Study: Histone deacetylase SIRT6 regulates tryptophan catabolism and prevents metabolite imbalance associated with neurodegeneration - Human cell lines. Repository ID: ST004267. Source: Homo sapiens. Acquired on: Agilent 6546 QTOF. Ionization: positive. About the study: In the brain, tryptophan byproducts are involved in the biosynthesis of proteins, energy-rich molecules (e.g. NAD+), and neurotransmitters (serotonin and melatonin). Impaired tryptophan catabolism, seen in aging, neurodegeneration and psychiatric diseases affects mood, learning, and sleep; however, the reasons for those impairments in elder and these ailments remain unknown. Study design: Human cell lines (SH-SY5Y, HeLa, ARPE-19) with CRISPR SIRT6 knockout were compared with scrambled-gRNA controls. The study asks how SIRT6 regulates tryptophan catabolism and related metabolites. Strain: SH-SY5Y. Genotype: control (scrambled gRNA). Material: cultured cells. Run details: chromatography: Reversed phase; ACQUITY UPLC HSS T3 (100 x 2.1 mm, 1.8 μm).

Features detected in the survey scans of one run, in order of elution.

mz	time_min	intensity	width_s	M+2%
873.470	7.15	5.8e4	8	-
246.390	7.15	5.0e4	5	-
873.327	7.15	4.7e4	9	-
295.164	7.15	4.7e4	5	-
363.248	7.15	4.5e4	6	-
515.217	7.15	3.6e4	4	-
275.144	7.15	3.6e4	5	-
590.229	7.15	3.3e4	5	-
873.182	7.15	3.0e4	10	-
378.132	7.15	2.7e4	5	-
830.595	7.15	2.0e4	11	-
401.596	7.15	1.9e4	6	-
802.185	7.15	1.8e4	6	-
237.073	7.15	1.7e4	9	-
764.537	7.15	1.7e4	6	-
178.061	7.17	1.4e5	5	-
873.614	7.17	7.0e4	9	-
212.089	7.20	1.0e5	5	-
795.311	7.20	7.3e4	5	-
320.590	7.20	4.9e4	4	-
333.155	7.20	4.1e4	5	-
259.114	7.20	2.9e4	6	-
409.205	7.20	2.9e4	6	-
329.149	7.20	2.2e4	5	-
387.222	7.20	2.1e4	5	-
273.168	7.22	1.4e5	5	-
252.206	7.22	5.3e4	4	-
360.212	7.22	5.0e4	5	-
208.132	7.22	3.6e4	5	-
433.203	7.22	3.3e4	6	-
174.112	7.22	2.0e4	5	-
316.211	7.22	1.9e4	5	-
182.064	7.22	1.8e4	9	-
441.233	7.24	1.2e5	5	-
262.118	7.24	1.1e5	5	-
361.124	7.24	6.4e4	9	-
166.143	7.24	6.3e4	6	-
59.049	7.24	5.5e4	5	-
117.091	7.24	5.2e4	5	-
160.133	7.24	4.8e4	6	-
187.073	7.24	3.7e4	6	-
661.266	7.24	3.1e4	5	-
213.109	7.24	2.2e4	10	-
73.065	7.26	1.1e5	6	-
265.154	7.26	1.0e5	6	-
131.106	7.26	5.1e4	6	-
280.960	7.26	2.8e4	123	-
474.254	7.26	2.1e4	5	-
155.106	7.26	2.0e4	5	-
318.164	7.26	1.8e4	6	-
388.253	7.28	1.4e5	5	-
371.227	7.28	5.3e4	5	-
261.144	7.28	3.2e4	5	-
283.125	7.28	3.1e4	4	-
150.127	7.28	2.1e4	6	-
409.182	7.28	1.9e4	5	-
110.020	7.28	1.8e4	159	-
340.147	7.28	1.7e4	5	-
223.093	7.30	7.6e4	5	-
452.242	7.30	7.2e4	5	-
174.022	7.30	5.2e4	6	-
503.143	7.30	4.7e4	4	-
183.101	7.30	4.1e4	6	-
288.122	7.30	3.0e4	5	-
328.222	7.30	2.2e4	8	-
218.138	7.30	2.1e4	8	-
289.139	7.30	2.0e4	5	-
311.120	7.30	1.9e4	5	-
383.228	7.32	6.4e4	8	-
421.174	7.32	5.2e4	5	-
422.158	7.34	6.4e4	5	-
455.158	7.34	5.5e4	5	-
225.073	7.34	5.4e4	5	-
190.089	7.34	4.5e4	5	-
493.195	7.34	2.2e4	4	-
167.069	7.34	2.1e4	5	-
346.196	7.36	1.4e5	6	-
334.139	7.36	9.8e4	5	-
320.123	7.36	8.2e4	5	-
264.081	7.36	3.3e4	5	-
258.073	7.36	3.2e4	5	-
462.183	7.36	2.4e4	5	-
297.128	7.36	2.0e4	5	-
209.078	7.36	2.0e4	10	-
73.065	7.38	7.2e4	5	-
407.188	7.38	6.0e4	6	-
320.160	7.38	1.9e4	8	-
227.089	7.38	1.8e4	5	-
512.270	7.38	1.8e4	11	-
402.232	7.38	1.7e4	8	-
614.288	7.40	1.5e5	6	-
625.279	7.40	5.7e4	6	-
477.230	7.40	3.5e4	6	-
171.108	7.40	3.0e4	9	-
192.065	7.40	2.6e4	6	-
193.143	7.40	2.5e4	11	-
217.154	7.40	2.3e4	5	-
292.102	7.40	2.0e4	8	-
267.112	7.43	9.1e4	5	-
378.214	7.43	4.8e4	5	19
455.249	7.43	4.4e4	8	-
261.144	7.43	4.2e4	5	-
283.126	7.43	3.1e4	5	-
357.285	7.43	2.7e4	5	-
274.090	7.43	2.0e4	5	-
115.075	7.43	1.6e4	8	-
244.657	7.45	1.4e5	5	-
432.279	7.45	1.1e5	6	-
399.126	7.45	9.3e4	5	-
415.253	7.45	4.3e4	6	-
488.307	7.45	2.2e4	5	-
357.705	7.45	2.2e4	5	-
211.107	7.45	2.1e4	5	-
257.114	7.47	7.0e4	5	-
378.165	7.47	4.4e4	6	-
278.115	7.47	3.0e4	5	-
302.149	7.47	2.4e4	5	-
143.070	7.47	2.3e4	5	-
319.172	7.47	2.0e4	5	-
453.208	7.47	1.9e4	5	-
243.089	7.47	1.9e4	6	-
572.328	7.47	1.8e4	5	-
257.099	7.47	1.7e4	5	-
265.115	7.51	9.4e4	5	-
73.532	7.51	7.2e4	165	-
209.577	7.51	4.4e4	6	-
321.987	7.51	4.1e4	110	-
385.244	7.51	3.7e4	6	-
253.115	7.51	3.5e4	9	-
236.163	7.51	2.9e4	5	-
328.222	7.51	2.5e4	5	-
691.325	7.51	2.5e4	5	-
158.117	7.51	2.1e4	5	-
211.144	7.53	1.3e5	5	-
251.087	7.53	4.8e4	5	-
272.110	7.53	4.3e4	5	-
501.165	7.53	2.9e4	5	-
231.132	7.53	2.5e4	6	-
724.865	7.53	2.0e4	5	-
334.139	7.55	9.6e4	5	-
502.322	7.55	3.9e4	5	-
514.228	7.55	3.4e4	4	-
521.256	7.55	3.1e4	6	-
218.078	7.55	2.8e4	20	-
203.139	7.55	2.4e4	5	-
167.033	7.55	1.7e4	5	-
241.104	7.55	1.7e4	8	-
282.191	7.57	9.0e4	5	-
287.146	7.57	8.9e4	5	-
178.086	7.57	6.0e4	23	-
451.214	7.57	5.5e4	5	-
444.125	7.57	2.8e4	5	-
303.120	7.57	2.7e4	5	-
443.249	7.57	2.1e4	9	-
342.238	7.57	2.0e4	10	-
444.736	7.57	2.0e4	5	-
756.410	7.57	1.8e4	5	-
161.034	7.59	1.1e5	6	-
105.033	7.59	7.1e4	5	-
139.052	7.59	6.3e4	5	-
368.676	7.59	4.3e4	6	-
224.029	7.59	4.2e4	5	-
281.096	7.59	2.5e4	6	-
164.120	7.59	2.4e4	5	-
558.275	7.59	2.3e4	6	-
571.343	7.59	1.6e4	6	-
279.170	7.61	8.9e4	5	-
476.305	7.61	8.5e4	5	-
459.279	7.61	3.4e4	5	-
601.333	7.61	2.5e4	14	-
251.125	7.61	2.4e4	6	-
172.956	7.61	2.0e4	133	-
403.187	7.63	4.0e4	5	-
690.976	7.63	3.7e4	8	-
153.052	7.63	2.2e4	8	-
267.042	7.63	2.0e4	8	-
442.265	7.63	1.8e4	9	-
212.106	7.63	1.7e4	5	-
187.059	7.63	1.7e4	5	-
327.079	7.63	1.7e4	5	-
284.110	7.66	1.2e5	5	-
367.669	7.66	1.1e5	5	-
336.151	7.66	9.5e4	8	-
379.069	7.66	7.9e4	5	-
262.128	7.66	4.6e4	5	-
297.087	7.66	3.8e4	5	-
275.106	7.66	2.5e4	8	-
253.104	7.66	2.3e4	11	-
554.317	7.66	1.8e4	8	-
446.259	7.68	4.4e4	5	-
197.078	7.68	3.1e4	6	-
258.169	7.68	2.6e4	10	-
255.156	7.68	2.5e4	6	-
111.117	7.70	6.3e4	5	-
160.097	7.70	5.1e4	5	-
302.149	7.70	4.4e4	10	-
565.282	7.70	3.4e4	6	-
129.127	7.70	2.8e4	5	-
425.275	7.70	2.5e4	9	-
465.193	7.70	1.7e4	8	-
